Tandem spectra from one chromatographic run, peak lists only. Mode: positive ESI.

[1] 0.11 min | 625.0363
strong (>30%): 622.0287 623.0309
medium (5-30%): 477.9889 540.0054 558.0157
weak (<5%): 331.9536 351.9587 393.9686 413.9753 415.9734 455.9861 475.9907 541.0087

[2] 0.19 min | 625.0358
strong (>30%): 622.0288 623.0305
medium (5-30%): 475.9916 477.9895 540.0044 558.0156
weak (<5%): 331.9528 351.9586 393.9687 413.9763 415.9714 455.9862 478.9880 541.0096

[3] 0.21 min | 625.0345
strong (>30%): 622.0283 623.0316
medium (5-30%): 477.9882 540.0058 558.0143
weak (<5%): 331.9536 351.9573 393.9701 413.9748 415.9706 455.9859 475.9928 541.0079 559.0174

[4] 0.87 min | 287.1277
strong (>30%): 121.0752 132.0685 133.0776 149.0705 153.0527 161.0708 163.0856 175.0852 186.1034 191.0807 192.0661 205.0971 210.0748 269.1135 285.1505 287.1278
medium (5-30%): 147.0915 187.0856

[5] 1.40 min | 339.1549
strong (>30%): 161.0717 175.0853 219.1130 235.1051 244.1052 339.1550
medium (5-30%): 120.0798 152.0715 176.0881 189.1010 192.0628 193.0950 202.0843 211.1063 228.1381 253.1178 265.1156 337.1710

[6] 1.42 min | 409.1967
strong (>30%): 105.0688 319.1641 409.1979
medium (5-30%): 95.0635 106.0708 123.0473 162.0535 165.0575 188.0781 192.1134 221.1291 222.1114 227.1019 229.1363 232.1071 243.1552 301.1464 331.1652

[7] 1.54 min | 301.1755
strong (>30%): 205.1325 301.1746
medium (5-30%): 95.0475 137.1076 139.0376 147.0921 150.0754 153.1008 176.1292 177.0982 179.1156 197.1312 204.1490 215.1365 223.1443 247.1412 265.1490 299.1627

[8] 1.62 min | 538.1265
strong (>30%): 131.9928 181.0600 231.0443 289.0308 306.0556 334.0544
medium (5-30%): 130.0474 147.0818 154.0506 179.0490 199.0681 211.0181 212.0944 232.0427 235.0205 409.0843 475.0889 538.1261

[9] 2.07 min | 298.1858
strong (>30%): 149.1074
medium (5-30%): 120.0461 120.0754 123.0538 125.0700 132.0767 134.0864 151.1237 152.0672 195.1113 203.1154 208.1545 209.1205 221.1237 239.1400 279.1324 281.1455 298.1830

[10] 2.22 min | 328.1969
strong (>30%): 178.1093 179.1181 191.1170 221.1321 251.1371 269.1507 328.1943
medium (5-30%): 150.1123 161.1078 162.1151 163.0872 180.1199 192.1217 203.1249 215.1194 233.1355 238.1643 252.1420

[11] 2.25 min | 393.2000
strong (>30%): 105.0698 303.1695 393.2013
medium (5-30%): 103.0518 127.0415 136.0772 149.0202 175.0842 199.1053 204.1013 209.0959 239.1373 288.1353 293.1437 295.1243 329.1646 374.1503 391.1802

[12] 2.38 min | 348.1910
strong (>30%): 245.1283 263.1392 348.1927
medium (5-30%): 107.0528 133.0778 151.0872 161.0724 187.0857 188.0931 201.0984 202.1010 215.1190 216.1108 227.1194 246.1312 264.1420 288.1386 346.2115

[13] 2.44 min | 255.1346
strong (>30%): 127.0373 135.0929 137.0697 147.0927 148.1043 151.0859 159.0911 163.1252 164.0500 165.1028 177.1371 181.0855 182.0963 191.1569 192.0600 192.1009 207.1516 209.1232

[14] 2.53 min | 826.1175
strong (>30%): 188.0707 622.0281
medium (5-30%): 205.0966 623.0302
weak (<5%): 189.0730 206.1006 540.0045 624.0342

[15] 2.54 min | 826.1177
strong (>30%): 188.0706 622.0298
medium (5-30%): 205.0971 623.0310
weak (<5%): 159.0927 189.0734 624.0344

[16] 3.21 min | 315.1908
strong (>30%): 151.1245 211.1372 237.1573 267.1714 315.1916
medium (5-30%): 110.0658 119.0688 136.1061 137.1099 139.0927 165.1346 180.1028 193.1364 219.1108 220.0915 223.1484 229.1499 297.1775

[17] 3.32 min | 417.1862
strong (>30%): 148.1124 176.1064
medium (5-30%): 111.0525 134.0980 147.1032 149.1182 162.0898 175.1231 189.1472 192.1014 219.1125 239.1066 271.0842 315.1353 345.1428 363.1519 381.1678 382.1685

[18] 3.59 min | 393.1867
strong (>30%): 148.0745 191.0815 288.1341 289.1202 316.1294 331.1398 359.1329 393.1866
medium (5-30%): 146.0602 163.0387 174.0544 175.0862 215.1180 219.0770 243.1134 274.1071 300.0877 332.1383

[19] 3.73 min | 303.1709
strong (>30%): 105.0699 135.0924 148.0991 149.1033 158.0708 159.0898 173.0989 175.0850 175.1220 199.0857 203.1183 213.1429 216.1143 217.1016 239.0820 301.1845 303.1698
medium (5-30%): 242.1328

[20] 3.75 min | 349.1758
strong (>30%): 160.0782 174.0987 187.0868 188.0700 202.0896 205.0971 217.0930 218.0910 260.1385 273.1203 275.1055 289.1382 292.1276 293.1134 331.1610 334.1509 347.1722 349.1723

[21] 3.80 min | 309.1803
strong (>30%): 133.0757 161.0701 163.0410 163.0869 175.0860 199.1440 205.0997 217.0981 253.1172 309.1805
medium (5-30%): 145.0733 159.0951 162.0783 163.1238 171.0916 235.1072 307.1287 307.1625

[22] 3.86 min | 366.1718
strong (>30%): 114.0547 134.0961 136.0753 142.0489 148.0757 150.0923 161.1068 176.0806 184.0984 189.1065 191.0786 217.0954 218.1294 262.1256 306.1755 346.1646 364.1848 366.1743

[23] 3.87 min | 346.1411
strong (>30%): 84.0530 111.0450 160.0798 161.0723 163.1307 176.0845 180.0932 184.0859 186.1014 209.0942 212.1121 218.0871 231.1205 240.1142 255.1175 286.1187 318.1833 344.1651

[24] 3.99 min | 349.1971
strong (>30%): 161.1097 221.1289 287.1539 290.1496
medium (5-30%): 123.0438 124.0853 147.0890 177.1427 203.1192 205.0995 207.1073 215.1163 220.1056 222.1130 244.1430 245.1317 291.1484 347.1622

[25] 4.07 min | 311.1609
strong (>30%): 121.0742 133.0732 135.0953 136.0813 137.0703 137.1081 148.0766 161.1076 170.0738 192.0652 199.1092 205.1107 207.1115 215.0764 225.1230 267.1685 296.1331 311.1607

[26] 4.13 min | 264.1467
strong (>30%): 117.0333 135.0441 163.0391
medium (5-30%): 89.0401 112.1121 145.0285 164.0434 177.0559 220.0982 249.1593
weak (<5%): 107.0491 118.0376 123.0467 133.0764 149.0611 175.0883 185.1048 221.1010

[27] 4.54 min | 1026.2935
strong (>30%): 121.0281 147.0438 258.0441 293.1017 413.1234
medium (5-30%): 148.0452 169.0477 249.0745 259.0556 265.0721 271.0604 275.0907 283.0830 284.0810 289.0728 294.1068 414.1217 420.0919

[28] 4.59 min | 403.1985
strong (>30%): 105.0721 114.1003 181.0742 183.0956 186.0897 197.1205 212.1427 222.1245 227.1148 240.1395 257.1750 264.1444 299.1885 300.1868 343.1808 359.2182 401.1772 401.2068

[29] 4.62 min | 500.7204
strong (>30%): 123.0436 179.0162 222.1131 293.1873
medium (5-30%): 84.0465 130.0499 147.0452 162.0761 197.0278 221.0950 223.1157 232.1066 236.1232 294.1909 310.2106 373.1818 463.2068 498.2156

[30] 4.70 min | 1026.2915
strong (>30%): 121.0284 147.0441 258.0432 275.0920 293.1016 413.1232
medium (5-30%): 111.0449 148.0502 151.0388 169.0468 249.0761 257.0818 271.0606 276.0909 289.0685 294.1035 414.1258 420.0923

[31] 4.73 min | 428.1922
strong (>30%): 108.0502 111.0473 114.1022 165.0658 172.0773 198.0918 205.0940 226.0866 263.1022 368.1637 369.1443 426.2029 428.1922
medium (5-30%): 105.0708 134.0938 227.1174 271.1081 323.1410

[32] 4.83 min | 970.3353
strong (>30%): 354.1335
medium (5-30%): 147.0442 228.1013 293.1023 336.1223 355.1362 516.1867 517.1905 808.2794 970.3354
weak (<5%): 148.0478 271.0598 294.1053 337.1221 356.1391 498.1746 809.2876

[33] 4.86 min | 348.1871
strong (>30%): 123.0442 222.1128
medium (5-30%): 112.1127 124.0467 137.0596 165.0551 223.1154 293.1864
weak (<5%): 100.0750 129.1373 221.1290 294.1892

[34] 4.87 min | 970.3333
strong (>30%): 293.1019 354.1339
medium (5-30%): 147.0441 228.1014 294.1070 336.1216 355.1359 498.1762 516.1860 517.1921 808.2778 970.3323
weak (<5%): 337.1246 356.1378 499.1821 518.1911 678.2412 809.2832

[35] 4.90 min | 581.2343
strong (>30%): 147.0434 271.0584 289.1350
medium (5-30%): 148.0487 163.0427 175.1212 182.0465 187.0766 191.0842 240.0998 253.1132 255.1105 272.0632 293.1021 433.1174 459.1888 578.2426 579.2719

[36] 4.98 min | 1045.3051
strong (>30%): 271.0610 433.1104 887.2593
medium (5-30%): 147.0444 148.0476 178.0978 272.0632 283.0538 293.1017 393.1582 408.1211 409.1255 499.9755 725.2057 726.2102 888.2665 894.4509 1043.3337

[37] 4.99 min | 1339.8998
strong (>30%): 271.0605 433.1130 725.2067 887.2612 888.2638
medium (5-30%): 272.0634 434.1180 726.2107 889.2672
weak (<5%): 273.0664 727.2141 890.2675

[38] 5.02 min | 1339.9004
strong (>30%): 271.0605 725.2054 887.2617
medium (5-30%): 272.0638 433.1124 726.2138 727.2205 888.2621 889.2609
weak (<5%): 147.0419 273.0691 293.1020 434.1143 728.2124 890.2645 918.2877

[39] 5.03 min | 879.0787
strong (>30%): 271.0608
medium (5-30%): 84.0799 120.0785 129.1014 147.0438 148.0475 200.1398 272.0622 289.0714 293.0982 294.1016 374.2044 433.1080 725.2044 856.4559 865.4826 865.9816 866.4722

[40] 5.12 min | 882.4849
strong (>30%): 271.0601 882.4836
medium (5-30%): 433.1122 725.2095
weak (<5%): 111.0443 147.0435 148.0470 215.0823 271.1292 272.0595 293.1008 399.1159 498.2038 846.0000 866.5028 874.1052

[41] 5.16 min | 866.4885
strong (>30%): 866.4891
weak (<5%): 271.0610

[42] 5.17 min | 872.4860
strong (>30%): 129.1018 872.4836
medium (5-30%): 84.0806 147.0766 185.1634 246.1452 271.0626 276.1697 358.1735 456.2787 570.3215 736.3951 766.4100 766.9077 863.9742 868.4943 869.5012 870.5040

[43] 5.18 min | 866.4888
strong (>30%): 866.4879
weak (<5%): 85.0274 147.0454 209.1053 243.1209 268.1746 271.0613 272.0587 293.0997 313.1185 383.1829 588.3817 627.2746 683.3359 722.0689 725.2067 784.3724 864.4744

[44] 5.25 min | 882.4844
strong (>30%): 271.0602 882.4840
medium (5-30%): 433.1105 725.2084 866.4867
weak (<5%): 112.0860 129.0567 147.0443 177.0556 183.1448 205.1053 272.0620 360.1937 453.5479 541.1065 555.2132 593.3013 867.4886

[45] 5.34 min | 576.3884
strong (>30%): 576.3883
medium (5-30%): 147.0442 265.1293 283.1395 558.3760 559.3761 574.3692
weak (<5%): 114.1032 120.0786 136.0412 147.0797 198.0789 219.0876 271.0633 289.1234 377.1279 464.2203 543.2556

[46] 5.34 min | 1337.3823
strong (>30%): 147.0441 271.0602 293.1012 541.1075
medium (5-30%): 213.0917 272.0644 294.1048 323.1087 433.1107 513.1224 514.1105 542.1096 559.1257 560.1255 703.1671 725.2069 887.2576 888.2633

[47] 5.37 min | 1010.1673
strong (>30%): 110.0715 147.0441 159.0912 181.1080 209.1036 271.0597 293.0965 324.1288 1010.1686
medium (5-30%): 120.0819 129.1064 130.0670 244.0613 433.1123 725.2139 959.9072 991.6530 1008.4136

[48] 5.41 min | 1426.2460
strong (>30%): 271.0568 377.1554 563.2175 564.2192 1426.2477
medium (5-30%): 110.0713 293.0999 324.1302 433.1053 448.1913 565.2216 774.3625 887.2575 1400.9299 1416.9243 1420.5848 1420.6036 1420.9850

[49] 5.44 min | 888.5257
strong (>30%): 271.0589 888.5233
medium (5-30%): 129.0535 272.0617 380.3277 398.3389 416.3488 433.1087 725.2021 870.5149 871.5176 886.5093
weak (<5%): 147.0639 253.1936 724.4557 726.2074 852.5043 872.5203

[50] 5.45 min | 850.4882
strong (>30%): 850.4892
medium (5-30%): 147.0411 435.1572
weak (<5%): 120.0798 127.0877 159.0890 204.0716 221.1012 249.0939 271.0562 284.1277 320.1384 387.1610 397.1581 739.9717 835.2864 835.7999 841.8120

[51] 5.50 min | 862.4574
strong (>30%): 862.4579
medium (5-30%): 159.0901
weak (<5%): 115.0844 120.0806 130.0641 147.0482 201.1463 205.1012 221.1049 233.1289 235.1407 249.0999 271.0627 278.1099 293.1075 412.2153 435.1675 706.3685

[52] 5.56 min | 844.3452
strong (>30%): 110.0716 120.0798 130.0640 159.0925 377.1583 563.2183 564.2213
medium (5-30%): 132.0787 136.0765 160.0965 170.0600 233.1273 271.0590 349.1615 378.1606 378.1996 420.1936 660.2812

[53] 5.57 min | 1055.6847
strong (>30%): 110.0720 120.0793 147.0432 271.0592 448.2018 563.2214 1052.1749 1055.6790
medium (5-30%): 130.0620 159.0918 290.1430 293.0995 318.1447 349.1594 378.1621 433.1201 564.2158 1047.5400

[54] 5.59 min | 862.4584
strong (>30%): 862.4537
medium (5-30%): 111.0735 147.0449 165.1128 249.0976 258.1471 271.0642 290.1282 361.1254 427.1221 435.1523 509.1415 510.1404 522.3561 559.4611 580.2175 622.0142 860.3498

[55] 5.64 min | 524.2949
strong (>30%): 398.3401 399.3444
medium (5-30%): 85.0287 109.0286 127.0402 129.0581 145.0494 271.0566 400.3504
weak (<5%): 93.0732 120.0768 160.1129 197.1187 199.0548 267.1955 279.1324 445.7456 454.2496

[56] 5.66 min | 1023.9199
strong (>30%): 221.1012 249.0989 1023.9328
medium (5-30%): 101.0744 110.0691 130.0622 147.0439 147.0630 222.1095 271.0614 290.1475 320.1344 383.3313 435.1634 436.1582 929.3340 1019.1597 1020.4645

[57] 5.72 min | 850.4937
strong (>30%): 850.4928
weak (<5%): 84.0967 121.0404 147.0455 187.1041 193.0680 269.1213 271.0688 272.0609 293.0966 369.6546 399.1320 519.8587 799.3431 826.0837 845.2700 848.4794 848.7754

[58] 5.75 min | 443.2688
strong (>30%): 398.3412
medium (5-30%): 399.3443
weak (<5%): 85.0283 129.0543 400.3465

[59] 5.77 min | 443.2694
strong (>30%): 398.3406 399.3444
medium (5-30%): 400.3473
weak (<5%): 85.0276 129.0536

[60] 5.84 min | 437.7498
strong (>30%): 398.3398 399.3462
medium (5-30%): 85.0267 98.0952 129.0558 239.0881 380.3298 400.3491 437.7497
weak (<5%): 88.0404 93.0350 97.1042 119.0885 125.0881 131.0598 206.1148 366.3118 398.4196

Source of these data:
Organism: Solanum tuberosum
MS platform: maXis Impact
Preparation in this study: Potato samples processed by six cooking methods, extracted, 5 ul injected on C18 reversed-phase UHPLC, Bruker maXis Impact, positive-mode LC-MS/MS.
Run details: material: potato tuber; flesh color: Red; treatment: Fries; method: C18 reversed-phase, positive polarity, maXis Impact; strain: Mountain Rose
Study: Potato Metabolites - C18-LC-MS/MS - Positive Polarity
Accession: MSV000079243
